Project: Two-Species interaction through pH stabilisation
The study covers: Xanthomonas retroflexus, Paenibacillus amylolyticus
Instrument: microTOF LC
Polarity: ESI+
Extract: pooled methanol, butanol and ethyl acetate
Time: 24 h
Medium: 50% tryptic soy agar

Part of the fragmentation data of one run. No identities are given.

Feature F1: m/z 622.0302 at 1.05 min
274.9380:25 289.9485:21 331.9605:46 351.9614:40 393.9718:57 413.9843:35 415.9747:30 455.9873:43 475.9948:58 477.9918:91 540.0039:158 541.0092:32 558.0149:55 622.0300:999

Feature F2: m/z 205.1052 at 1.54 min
91.0647:74 115.0644:354 117.0688:239 118.0753:999 119.0780:122 130.0743:210 132.0901:198 142.0746:297 143.0814:603 144.0889:329 146.0694:578 159.1001:140 170.0678:195 188.0811:82

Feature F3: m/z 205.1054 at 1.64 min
91.0643:91 115.0645:480 117.0691:297 118.0757:999 119.0797:88 130.0746:252 132.0904:252 142.0751:327 143.0822:609 144.0892:344 146.0701:576 147.0723:69 159.1005:117 170.0706:139

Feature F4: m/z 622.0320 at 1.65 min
269.9465:26 289.9508:20 290.9347:20 331.9571:29 393.9707:49 413.9818:28 415.9746:22 455.9875:31 475.9924:56 477.9885:65 540.0038:196 541.0037:28 558.0146:55 622.0291:999

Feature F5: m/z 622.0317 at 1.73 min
269.9412:20 331.9632:31 351.9575:27 371.9724:19 393.9716:60 413.9720:23 415.9759:23 455.9919:38 475.9940:26 477.9895:62 540.0067:164 541.0095:26 558.0135:55 622.0289:999

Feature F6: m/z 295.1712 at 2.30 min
91.0640:197 92.0687:24 107.0586:29 109.0765:26 118.0765:50 119.0596:452 120.0702:31 121.0726:29 136.0852:999 137.0864:124

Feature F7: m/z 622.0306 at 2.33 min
269.9457:23 289.9517:32 331.9613:47 351.9664:21 393.9746:70 395.9666:24 413.9759:37 415.9748:27 455.9917:39 475.9960:47 477.9907:62 540.0069:163 558.0170:58 622.0300:999

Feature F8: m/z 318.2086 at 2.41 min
114.1016:185 129.1105:53 159.1202:999 160.1227:145

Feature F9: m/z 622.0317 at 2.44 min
155.0886:17 263.1460:17 269.9416:23 331.9586:22 351.9622:28 393.9692:38 413.9779:34 415.9742:21 455.9903:35 475.9954:50 477.9927:59 540.0040:192 558.0200:41 622.0292:999

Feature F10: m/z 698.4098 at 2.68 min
183.1576:255 211.1523:392 215.1475:79 217.1259:584 268.1725:184 294.1869:210 312.1971:999 313.1997:171 318.1705:363 365.2216:64 383.2324:124 482.2970:72 528.3038:175 529.3070:72

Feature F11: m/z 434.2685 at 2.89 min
120.0908:154 129.1124:418 141.1134:196 147.0861:400 216.1425:344 217.1414:220 244.1348:999 245.1366:193 247.1178:211 256.1724:173 263.1443:194 315.2079:214 369.2551:160 428.2874:170

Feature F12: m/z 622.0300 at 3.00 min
126.0024:17 274.9401:18 289.9496:26 290.9329:19 331.9587:48 393.9727:37 413.9812:26 415.9728:27 455.9879:50 476.0000:31 477.9943:51 540.0074:158 558.0167:57 622.0324:999

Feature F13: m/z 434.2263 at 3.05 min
110.0824:969 120.0916:211 129.1130:665 166.0710:185 176.1270:198 207.1579:249 217.1415:155 221.1469:177 223.1602:225 226.1265:367 234.1329:179 244.1372:181 251.1529:250 263.1459:999

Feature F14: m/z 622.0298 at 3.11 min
171.0855:29 226.1288:28 331.9579:35 351.9650:20 393.9762:41 413.9814:27 415.9765:27 455.9894:46 475.9959:39 477.9902:68 540.0071:169 541.0064:24 558.0181:46 622.0320:999

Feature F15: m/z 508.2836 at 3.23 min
129.1117:119 136.0853:431 155.0914:183 183.1557:252 211.1521:104 217.1392:275 229.1611:999 230.1630:210 240.1729:112 244.1710:247 245.1387:102 252.1419:110 337.2250:401 365.2229:109

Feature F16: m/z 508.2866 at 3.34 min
136.0858:530 155.0918:246 183.1574:206 217.1409:247 229.1612:999 230.1629:187 233.1349:135 240.1750:144 244.1699:262 245.1422:112 252.1401:166 337.2267:406 338.2289:112 365.2195:224

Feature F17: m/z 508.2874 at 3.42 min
136.0857:656 155.0905:628 183.1572:368 217.1407:653 229.1613:526 233.1357:381 240.1786:176 244.1719:999 245.1407:210 252.1407:336 261.1308:203 337.2264:946 338.2294:199 365.2203:481

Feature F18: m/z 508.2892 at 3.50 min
120.0902:162 136.0859:380 155.0896:399 183.1570:309 217.1408:626 233.1347:303 240.1795:201 244.1715:999 245.1465:148 252.1405:433 261.1292:222 337.2273:985 338.2287:219 365.2205:563

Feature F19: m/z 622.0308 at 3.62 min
229.1596:57 289.9496:24 326.2100:77 331.9589:31 393.9753:52 413.9800:29 415.9718:28 455.9856:35 475.9955:43 477.9898:59 540.0054:164 541.0051:24 558.0158:54 622.0288:999

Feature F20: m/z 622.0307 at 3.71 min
229.1593:33 233.1707:22 318.1870:27 326.2144:29 393.9743:45 413.9793:44 415.9767:26 455.9829:32 475.9963:35 477.9913:72 540.0060:178 541.0100:28 558.0165:53 622.0305:999

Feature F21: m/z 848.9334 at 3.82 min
120.0906:49 147.0856:47 244.1376:240 245.1364:41 341.1855:999 342.1887:130 346.1541:54 363.1801:46 474.2090:123 488.2494:35 530.7807:42 673.3403:35 684.3474:89 685.3494:32

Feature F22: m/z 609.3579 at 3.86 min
120.0897:59 183.1569:194 211.1534:46 226.1599:38 231.1724:42 238.1215:47 263.1482:55 266.1182:382 267.1225:62 351.2043:999 352.2080:203 379.2029:162 380.2017:39

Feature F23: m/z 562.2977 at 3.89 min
120.0908:276 169.1423:163 181.1067:122 197.1362:132 217.1410:141 226.1606:447 245.1366:79 263.1452:999 264.1485:156 326.1756:190 373.2264:153 389.2216:119 536.2864:210 537.2916:86

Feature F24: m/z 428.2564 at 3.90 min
169.1416:258 171.1223:277 197.1367:473 199.1159:520 263.1460:429 280.1707:207 296.2028:386 298.1817:999 299.1862:111 360.1940:88 369.2541:153 395.2622:91 397.2448:459 398.2495:106

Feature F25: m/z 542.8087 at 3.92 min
119.0927:66 169.1417:136 197.1359:276 199.1164:60 213.0963:55 230.1215:256 263.1454:999 264.1473:113 296.2021:162 298.1832:84 331.1649:125 360.1958:364 361.1993:110 397.2457:59

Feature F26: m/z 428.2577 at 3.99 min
169.1410:216 171.1237:251 197.1381:395 199.1152:323 263.1446:349 280.1707:159 296.2020:370 297.2054:100 298.1808:999 299.1844:126 369.2519:135 379.2382:106 397.2446:474 398.2516:101

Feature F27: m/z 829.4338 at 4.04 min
209.0994:84 226.1265:215 244.1369:390 245.1378:68 323.1782:82 341.1864:999 342.1897:173 395.2308:105 406.2101:78 434.2045:236 436.2548:61 526.2686:108 531.2570:62 673.3390:110

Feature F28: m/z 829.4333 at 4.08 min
209.1006:78 226.1259:232 244.1366:339 245.1374:78 323.1772:75 341.1863:999 342.1885:145 395.2287:93 406.2115:74 434.2036:210 436.2536:63 526.2676:77 531.2543:73 673.3371:95

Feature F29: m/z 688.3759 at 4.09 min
116.0817:153 155.0906:160 169.1416:869 170.1444:80 197.1362:325 241.0886:94 245.1375:91 302.1551:94 338.1387:999 339.1414:179 409.2094:524 410.2345:151 437.2045:480 438.2083:116

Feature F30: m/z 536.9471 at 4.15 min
120.0912:214 129.1126:208 136.0862:150 169.1416:232 197.1365:102 217.1398:188 226.1615:548 240.1403:226 245.1347:171 258.1504:89 263.1455:999 264.1510:106 326.1743:145 389.2014:142
